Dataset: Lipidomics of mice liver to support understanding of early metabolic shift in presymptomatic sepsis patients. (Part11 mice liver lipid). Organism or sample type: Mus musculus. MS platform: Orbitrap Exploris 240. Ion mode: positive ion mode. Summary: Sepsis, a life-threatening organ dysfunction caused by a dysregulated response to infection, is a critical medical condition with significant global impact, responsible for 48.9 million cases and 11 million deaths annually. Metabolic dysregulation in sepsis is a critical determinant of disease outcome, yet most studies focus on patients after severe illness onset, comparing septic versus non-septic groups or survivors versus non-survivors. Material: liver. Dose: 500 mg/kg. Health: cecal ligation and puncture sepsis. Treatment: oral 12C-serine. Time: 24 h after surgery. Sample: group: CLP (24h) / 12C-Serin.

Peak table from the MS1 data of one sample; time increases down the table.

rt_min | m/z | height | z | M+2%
7.85 | 812.545 | 5.1e5 | - | -
7.86 | 599.504 | 7.3e5 | - | -
7.87 | 846.457 | 5.6e5 | - | -
7.89 | 940.545 | 6.9e5 | 1 | -
7.89 | 968.541 | 4.1e5 | - | -
7.90 | 794.567 | 8.6e5 | - | -
7.90 | 825.547 | 4.0e5 | - | -
7.90 | 601.422 | 3.8e5 | - | -
7.90 | 798.530 | 2.2e5 | - | -
7.91 | 704.519 | 3.1e5 | - | -
7.91 | 394.353 | 1.2e5 | - | -
7.92 | 846.599 | 1.0e6 | 1 | -
7.92 | 860.615 | 5.1e5 | - | -
7.92 | 585.449 | 3.4e5 | - | -
7.92 | 866.526 | 2.6e5 | - | -
7.92 | 733.557 | 2.4e5 | - | -
7.92 | 805.555 | 2.2e5 | - | -
7.93 | 350.893 | 1.8e5 | - | -
7.93 | 396.332 | 1.3e5 | - | -
7.94 | 914.530 | 1.7e5 | - | -
7.94 | 635.464 | 1.5e5 | - | -
7.96 | 681.528 | 1.3e5 | - | -
7.96 | 630.508 | 1.2e5 | - | -
7.97 | 282.905 | 1.9e5 | - | -
7.97 | 616.463 | 1.8e5 | - | -
7.97 | 288.922 | 1.3e5 | - | -
7.97 | 344.228 | 1.3e5 | - | -
7.98 | 861.621 | 2.9e5 | - | -
7.98 | 685.480 | 2.6e5 | 1 | -
7.98 | 708.555 | 1.9e5 | - | -
7.99 | 701.455 | 3.1e5 | 1 | -
7.99 | 680.524 | 2.4e5 | - | -
7.99 | 926.267 | 2.1e5 | - | -
7.99 | 372.244 | 1.4e5 | - | -
8.00 | 852.499 | 1.2e5 | - | -
8.02 | 811.506 | 3.5e5 | - | -
8.02 | 925.272 | 2.9e5 | - | -
8.02 | 924.268 | 2.6e5 | - | -
8.02 | 940.461 | 2.3e5 | - | -
8.02 | 438.379 | 2.1e5 | - | -
8.02 | 387.215 | 1.7e5 | - | -
8.02 | 862.442 | 1.5e5 | - | -
8.02 | 600.469 | 1.4e5 | - | -
8.02 | 927.269 | 1.1e5 | - | -
8.03 | 744.554 | 1.3e6 | 1 | -
8.03 | 872.472 | 6.2e5 | 1 | -
8.03 | 934.440 | 2.3e5 | 1 | -
8.03 | 840.462 | 1.8e5 | - | -
8.03 | 924.431 | 1.6e5 | - | -
8.03 | 710.394 | 1.2e5 | - | -
8.04 | 911.564 | 2.8e5 | - | -
8.04 | 584.501 | 2.1e5 | - | -
8.04 | 338.342 | 1.8e5 | - | -
8.04 | 556.442 | 1.4e5 | - | -
8.04 | 554.176 | 1.3e5 | - | -
8.04 | 856.495 | 1.2e5 | - | -
8.05 | 850.489 | 6.3e5 | 1 | -
8.05 | 766.466 | 4.5e5 | - | -
8.05 | 834.512 | 1.8e5 | - | -
8.05 | 238.099 | 1.5e5 | - | -
8.05 | 850.560 | 1.4e5 | - | -
8.07 | 810.502 | 8.3e5 | - | -
8.07 | 805.493 | 4.9e5 | - | -
8.07 | 890.585 | 2.9e5 | - | -
8.07 | 786.013 | 2.0e5 | - | -
8.07 | 440.358 | 1.9e5 | - | -
8.07 | 826.476 | 1.8e5 | - | -
8.08 | 778.538 | 9.4e5 | 1 | -
8.08 | 629.551 | 4.1e5 | 1 | -
8.08 | 767.451 | 2.9e5 | - | -
8.08 | 331.248 | 2.6e5 | - | -
8.08 | 562.519 | 2.0e5 | - | -
8.08 | 603.534 | 1.9e5 | - | -
8.08 | 297.083 | 1.8e5 | - | -
8.08 | 394.317 | 1.4e5 | - | -
8.08 | 992.735 | 1.3e5 | - | -
8.08 | 596.224 | 1.3e5 | - | -
8.08 | 912.565 | 1.2e5 | - | -
8.09 | 839.626 | 9.3e5 | 1 | -
8.09 | 818.563 | 5.4e5 | - | -
8.09 | 236.168 | 3.4e5 | - | -
8.09 | 283.175 | 1.7e5 | - | -
8.10 | 804.489 | 1.1e6 | - | -
8.10 | 791.572 | 7.1e5 | - | -
8.10 | 889.578 | 7.1e5 | - | -
8.10 | 692.559 | 4.4e5 | - | -
8.11 | 995.604 | 2.8e5 | - | -
8.11 | 847.543 | 2.2e5 | - | -
8.11 | 581.497 | 1.1e5 | - | -
8.12 | 761.007 | 3.8e5 | - | -
8.12 | 819.569 | 2.3e5 | - | -
8.12 | 496.421 | 2.0e5 | - | -
8.12 | 368.425 | 1.8e5 | - | -
8.13 | 225.132 | 1.5e5 | - | -
8.14 | 203.086 | 1.1e6 | - | -
8.14 | 755.477 | 7.0e5 | 1 | -
8.14 | 848.555 | 6.3e5 | 1 | -
8.14 | 846.540 | 4.7e5 | - | -
8.15 | 735.497 | 1.1e6 | 2 | -
8.15 | 1469.127 | 7.3e5 | 1 | -
8.15 | 824.546 | 6.4e5 | - | -
8.15 | 580.494 | 4.2e5 | - | -
8.16 | 770.030 | 5.0e5 | - | -
8.16 | 826.598 | 4.1e5 | 1 | -
8.16 | 791.538 | 3.8e5 | - | -
8.16 | 1474.084 | 3.6e5 | 1 | -
8.16 | 837.611 | 3.4e5 | - | -
8.16 | 463.131 | 1.7e5 | - | -
8.17 | 575.504 | 9.3e5 | 1 | -
8.17 | 1093.756 | 3.4e5 | - | -
8.17 | 1104.749 | 2.9e5 | - | -
8.17 | 227.448 | 2.6e5 | - | -
8.17 | 782.529 | 2.6e5 | - | -
8.19 | 800.473 | 1.3e6 | 1 | -
8.19 | 730.541 | 1.3e6 | 1 | -
8.19 | 411.770 | 4.8e5 | - | -
8.19 | 822.595 | 4.4e5 | - | -
8.19 | 1127.785 | 4.3e5 | - | -
8.19 | 756.553 | 4.0e5 | 1 | -
8.19 | 413.801 | 3.6e5 | - | -
8.19 | 762.580 | 3.0e5 | - | -
8.19 | 239.149 | 2.7e5 | - | -
8.20 | 1454.017 | 9.3e5 | 1 | 47
8.20 | 760.486 | 8.1e5 | 1 | -
8.20 | 822.458 | 7.1e5 | 1 | -
8.20 | 736.500 | 4.5e5 | - | -
8.20 | 884.428 | 3.4e5 | - | -
8.20 | 968.542 | 3.1e5 | - | -
8.20 | 1469.992 | 2.5e5 | - | -
8.20 | 558.422 | 1.9e5 | - | -
8.21 | 751.470 | 4.9e5 | 1 | -
8.21 | 875.558 | 2.6e5 | - | -
8.21 | 747.528 | 2.5e5 | - | -
8.21 | 847.542 | 2.2e5 | - | -
8.22 | 770.570 | 8.9e5 | 1 | -
8.22 | 1465.049 | 2.3e5 | - | -
8.22 | 852.441 | 1.4e5 | - | -
8.22 | 596.223 | 1.3e5 | - | -
8.23 | 224.128 | 1.1e6 | - | -
8.23 | 891.545 | 4.1e5 | 1 | 28
8.23 | 940.545 | 4.1e5 | - | -
8.23 | 807.066 | 3.6e5 | - | -
8.23 | 788.557 | 3.4e5 | - | -
8.23 | 857.674 | 3.3e5 | - | -
8.23 | 749.576 | 3.2e5 | - | -
8.23 | 720.539 | 2.6e5 | - | -
8.23 | 556.442 | 1.9e5 | - | -
8.23 | 776.465 | 1.8e5 | - | -
8.23 | 426.343 | 1.5e5 | - | -
8.23 | 226.159 | 1.2e5 | - | -
8.24 | 868.538 | 3.8e5 | 1 | -
8.24 | 874.557 | 3.5e5 | - | -
8.24 | 1458.052 | 2.7e5 | 1 | -
8.24 | 512.416 | 2.3e5 | - | -
8.24 | 242.121 | 2.3e5 | - | -
8.24 | 388.254 | 1.6e5 | - | -
8.24 | 700.426 | 1.2e5 | - | -
8.25 | 499.315 | 1.4e5 | - | -
8.25 | 969.549 | 1.3e5 | - | -
8.26 | 482.405 | 2.6e5 | - | -
8.26 | 770.508 | 1.9e5 | - | -
8.27 | 245.100 | 1.9e5 | - | -
8.28 | 547.490 | 3.7e5 | - | -
8.28 | 563.463 | 1.6e5 | - | -
8.30 | 524.504 | 1.2e6 | 1 | 8
8.31 | 597.593 | 3.3e5 | 1 | -
8.32 | 546.486 | 9.2e5 | - | -
8.32 | 506.493 | 7.4e5 | 1 | -
8.33 | 918.608 | 3.1e5 | 1 | -
8.33 | 562.459 | 2.9e5 | - | -
8.36 | 387.214 | 1.6e5 | - | -
8.36 | 854.489 | 1.5e5 | - | -
8.37 | 684.557 | 8.0e5 | - | -
8.37 | 792.591 | 6.7e5 | 1 | -
8.37 | 860.615 | 3.4e5 | 1 | 28
8.37 | 649.560 | 2.9e5 | 1 | -
8.37 | 554.176 | 1.7e5 | - | -
8.37 | 686.562 | 1.4e5 | - | -
8.37 | 586.452 | 1.4e5 | - | -
8.37 | 682.365 | 1.2e5 | - | -
8.38 | 661.480 | 1.4e6 | 1 | 12
8.38 | 677.454 | 1.2e6 | 1 | 16
8.38 | 371.240 | 8.5e5 | - | -
8.38 | 838.560 | 3.2e5 | 1 | -
8.38 | 698.573 | 2.4e5 | 1 | -
8.38 | 830.513 | 1.1e5 | - | -
8.40 | 656.525 | 1.3e6 | 1 | 9
8.40 | 786.503 | 9.3e5 | 1 | -
8.40 | 814.561 | 6.3e5 | 1 | -
8.40 | 300.145 | 5.1e5 | - | -
8.40 | 856.582 | 2.2e5 | 1 | -
8.40 | 832.501 | 1.9e5 | - | -
8.40 | 1199.941 | 1.9e5 | 1 | -
8.40 | 800.520 | 1.8e5 | 1 | -
8.40 | 862.486 | 1.7e5 | - | -
8.40 | 521.327 | 1.7e5 | - | -
8.40 | 858.508 | 1.5e5 | - | -
8.40 | 884.469 | 1.5e5 | - | -
8.40 | 864.446 | 1.4e5 | - | -
8.40 | 553.408 | 1.4e5 | - | -
8.40 | 724.571 | 1.3e5 | - | -
8.40 | 646.475 | 1.3e5 | - | -
8.40 | 212.143 | 1.2e5 | - | -
8.41 | 795.570 | 8.1e5 | - | -
8.41 | 685.560 | 3.9e5 | - | -
8.41 | 601.423 | 2.0e5 | - | -
8.41 | 978.430 | 1.8e5 | 1 | -
8.41 | 852.614 | 1.7e5 | - | -
8.41 | 602.523 | 1.5e5 | - | -
8.41 | 390.746 | 1.3e5 | - | -
8.41 | 670.242 | 1.3e5 | - | -
8.41 | 810.505 | 1.3e5 | - | -
8.41 | 620.525 | 1.2e5 | - | -
8.42 | 815.628 | 1.1e6 | 1 | 18
8.42 | 833.586 | 9.6e5 | - | -
8.42 | 648.557 | 8.9e5 | - | -
8.42 | 834.542 | 3.7e5 | 1 | 30
8.42 | 761.511 | 3.0e5 | 2 | -
8.42 | 589.482 | 2.9e5 | 1 | -
8.42 | 911.447 | 2.0e5 | - | -
8.42 | 1154.760 | 1.5e5 | 1 | -
8.42 | 662.571 | 1.5e5 | - | -
8.42 | 799.461 | 1.2e5 | - | -
8.43 | 826.490 | 1.0e6 | 1 | 14
8.43 | 780.490 | 9.7e5 | 1 | 21
8.43 | 710.394 | 1.5e5 | - | -
8.43 | 900.432 | 1.5e5 | 1 | -
8.43 | 1143.266 | 1.3e5 | 2 | -
8.43 | 426.809 | 1.3e5 | 2 | -
8.43 | 798.459 | 1.3e5 | - | -
8.43 | 463.131 | 1.3e5 | - | -
8.43 | 923.487 | 1.2e5 | - | -
8.43 | 803.480 | 1.2e5 | - | -
8.44 | 848.473 | 7.9e5 | 1 | 16
8.44 | 807.637 | 7.7e5 | 1 | 16
8.44 | 718.574 | 6.2e5 | 1 | -
8.44 | 601.519 | 3.6e5 | - | -
8.44 | 848.556 | 3.2e5 | 1 | 26
8.44 | 916.458 | 2.6e5 | 1 | -
8.44 | 841.455 | 1.7e5 | - | -
8.44 | 878.453 | 1.6e5 | 1 | -
8.44 | 744.455 | 1.4e5 | - | -
8.44 | 1024.620 | 1.2e5 | - | -
8.45 | 910.443 | 2.8e5 | - | -
8.45 | 372.244 | 1.7e5 | - | -
8.45 | 760.461 | 1.5e5 | - | -
8.45 | 880.489 | 1.4e5 | - | -
8.45 | 812.506 | 1.3e5 | - | -
8.46 | 283.206 | 2.0e5 | - | -
8.46 | 394.316 | 1.4e5 | - | -
8.46 | 992.738 | 1.4e5 | - | -
8.46 | 936.569 | 1.1e5 | 1 | -
8.47 | 816.461 | 2.2e5 | - | -
8.47 | 838.444 | 1.4e5 | 1 | 72
8.48 | 774.544 | 1.0e6 | 1 | 16
8.48 | 810.521 | 1.3e5 | 1 | -
8.48 | 805.555 | 1.3e5 | - | -
8.50 | 822.601 | 9.0e5 | - | -
8.50 | 824.606 | 1.8e5 | 1 | -
8.50 | 584.504 | 1.3e5 | - | -
8.52 | 804.553 | 2.5e5 | - | -
8.52 | 612.534 | 1.7e5 | 1 | -
8.54 | 823.604 | 4.8e5 | - | -
8.59 | 288.922 | 2.6e5 | - | -
8.61 | 779.615 | 2.6e5 | 1 | -
8.62 | 630.509 | 1.5e5 | 1 | -
8.62 | 390.311 | 1.1e5 | 2 | -
8.63 | 635.465 | 1.5e5 | 1 | -
8.63 | 651.439 | 1.2e5 | 1 | -
8.67 | 754.539 | 4.6e5 | - | -
8.67 | 788.520 | 3.0e5 | 1 | -
8.70 | 750.545 | 1.4e5 | 1 | -
8.71 | 755.542 | 2.4e5 | - | -
8.74 | 711.566 | 2.1e5 | 1 | -
8.75 | 856.537 | 1.6e5 | - | -
8.77 | 794.566 | 5.4e5 | 1 | -
8.79 | 770.559 | 2.3e5 | 1 | -
8.79 | 220.935 | 1.4e5 | - | -
8.81 | 906.605 | 2.2e5 | - | -
8.83 | 708.553 | 1.5e5 | - | -
8.83 | 816.589 | 1.2e5 | - | -
8.84 | 739.257 | 1.2e5 | - | -
8.85 | 712.498 | 2.1e5 | 1 | -
8.86 | 685.480 | 1.2e5 | - | -
8.87 | 706.541 | 5.0e5 | 1 | -
8.87 | 688.587 | 3.3e5 | 1 | 12
8.88 | 674.573 | 1.0e6 | 1 | 15
8.88 | 615.498 | 2.1e5 | 1 | -
8.89 | 711.495 | 4.6e5 | - | -
8.89 | 1251.971 | 1.3e5 | 1 | -
8.91 | 727.471 | 3.6e5 | 1 | 23
8.91 | 673.553 | 2.1e5 | - | -
8.91 | 797.619 | 1.4e5 | - | -
8.92 | 662.563 | 2.8e5 | 1 | -
8.92 | 659.538 | 2.1e5 | - | -
8.92 | 727.535 | 1.7e5 | - | -
8.92 | 581.455 | 1.7e5 | - | -
8.93 | 661.481 | 1.0e6 | 1 | 11
8.93 | 656.525 | 9.1e5 | 1 | 15
8.93 | 746.508 | 5.1e5 | 1 | -
8.93 | 684.557 | 4.8e5 | 1 | 18
8.93 | 820.622 | 3.7e5 | 1 | -
8.93 | 830.463 | 1.3e5 | - | -
8.93 | 768.492 | 1.2e5 | - | -
8.94 | 677.455 | 9.4e5 | 1 | 13
8.94 | 698.572 | 2.1e5 | - | -
8.94 | 762.476 | 1.8e5 | 1 | -
8.94 | 753.060 | 1.2e5 | - | -
8.95 | 832.582 | 5.3e5 | - | -
8.95 | 672.409 | 1.4e5 | - | -
8.96 | 1054.527 | 2.0e5 | 1 | -
8.97 | 941.559 | 3.5e5 | - | -
8.97 | 915.546 | 2.9e5 | - | -
8.97 | 921.564 | 1.9e5 | 2 | -
8.97 | 820.581 | 1.9e5 | - | -
8.98 | 857.082 | 5.6e5 | - | -
8.98 | 833.587 | 3.0e5 | - | -
8.98 | 875.563 | 3.0e5 | - | -
8.98 | 889.577 | 2.3e5 | - | -
8.98 | 344.228 | 1.9e5 | - | -
8.98 | 902.574 | 1.8e5 | - | -
8.99 | 753.586 | 4.5e5 | 1 | -
8.99 | 892.653 | 3.4e5 | - | -
8.99 | 1296.877 | 3.0e5 | 2 | -
8.99 | 222.113 | 2.1e5 | - | -
8.99 | 766.574 | 2.0e5 | - | -
8.99 | 208.647 | 1.8e5 | - | -
8.99 | 424.363 | 1.8e5 | - | -
8.99 | 1052.537 | 1.6e5 | - | -
8.99 | 935.541 | 1.5e5 | - | -
8.99 | 978.761 | 1.2e5 | - | -
9.00 | 918.554 | 1.1e6 | 1 | -
9.00 | 853.574 | 5.2e5 | 2 | -
9.00 | 991.567 | 3.2e5 | 1 | -
9.00 | 208.654 | 3.1e5 | - | -
9.00 | 845.590 | 2.4e5 | 2 | -
9.00 | 258.098 | 2.4e5 | - | -
9.00 | 907.689 | 2.3e5 | - | -
9.00 | 501.756 | 2.2e5 | 2 | -
9.00 | 903.575 | 2.0e5 | 1 | -
9.00 | 227.450 | 1.5e5 | - | -
9.00 | 432.280 | 1.5e5 | - | -
9.00 | 970.513 | 1.4e5 | 1 | -
9.00 | 940.542 | 1.3e5 | - | -
9.00 | 1006.537 | 1.3e5 | - | -
9.00 | 553.408 | 1.2e5 | - | -
9.01 | 924.571 | 9.2e5 | 1 | 18
9.01 | 436.778 | 6.6e5 | 2 | -
9.01 | 986.541 | 4.5e5 | 1 | -
9.01 | 954.550 | 3.4e5 | 1 | -
9.01 | 893.658 | 3.3e5 | 1 | -
9.01 | 887.568 | 2.1e5 | 2 | -
9.01 | 908.523 | 2.0e5 | - | -
9.01 | 916.544 | 1.9e5 | - | -
9.01 | 718.533 | 1.9e5 | - | -
9.01 | 942.563 | 1.8e5 | - | -
9.01 | 857.640 | 1.7e5 | - | -
9.01 | 910.522 | 1.5e5 | - | -
9.01 | 791.587 | 1.2e5 | - | -
9.01 | 208.898 | 1.2e5 | - | -
9.03 | 1018.555 | 5.6e5 | 1 | -
9.03 | 203.086 | 5.3e5 | - | -
9.03 | 914.542 | 3.9e5 | - | -
9.03 | 976.523 | 2.6e5 | - | -
9.03 | 208.904 | 1.6e5 | - | -
9.03 | 232.928 | 1.6e5 | - | -
9.03 | 702.213 | 1.5e5 | - | -
9.03 | 788.481 | 1.3e5 | - | -
9.03 | 557.349 | 1.2e5 | - | -
9.03 | 822.598 | 1.2e5 | - | -
9.04 | 990.562 | 6.6e5 | - | -
9.04 | 993.567 | 3.2e5 | - | -
9.04 | 920.560 | 3.1e5 | - | -
9.04 | 1048.511 | 1.9e5 | - | -
9.04 | 514.395 | 1.8e5 | - | -
9.04 | 387.215 | 1.5e5 | - | -
9.04 | 837.562 | 1.3e5 | - | -
9.04 | 730.147 | 1.2e5 | - | -
9.05 | 792.553 | 8.4e5 | 1 | -
9.05 | 776.520 | 4.3e5 | 1 | -
9.05 | 773.528 | 3.2e5 | - | -
9.05 | 839.619 | 2.1e5 | - | -
9.05 | 670.242 | 1.5e5 | - | -
9.05 | 796.583 | 1.4e5 | - | -
9.05 | 878.638 | 1.4e5 | - | -
9.06 | 862.622 | 7.8e5 | 1 | -
9.06 | 730.538 | 6.7e5 | 1 | -
9.06 | 757.620 | 3.3e5 | - | -
9.06 | 238.099 | 1.6e5 | - | -
9.06 | 759.900 | 1.2e5 | - | -
9.06 | 776.562 | 1.2e5 | - | -
9.07 | 734.656 | 3.5e5 | - | -
9.07 | 882.600 | 2.9e5 | 1 | -
9.07 | 807.069 | 1.8e5 | - | -
9.07 | 740.220 | 1.3e5 | - | -
9.07 | 214.090 | 1.3e5 | - | -
9.07 | 611.186 | 1.2e5 | - | -
9.08 | 772.526 | 7.3e5 | - | -
9.08 | 405.786 | 1.7e5 | - | -
9.08 | 886.510 | 1.6e5 | - | -
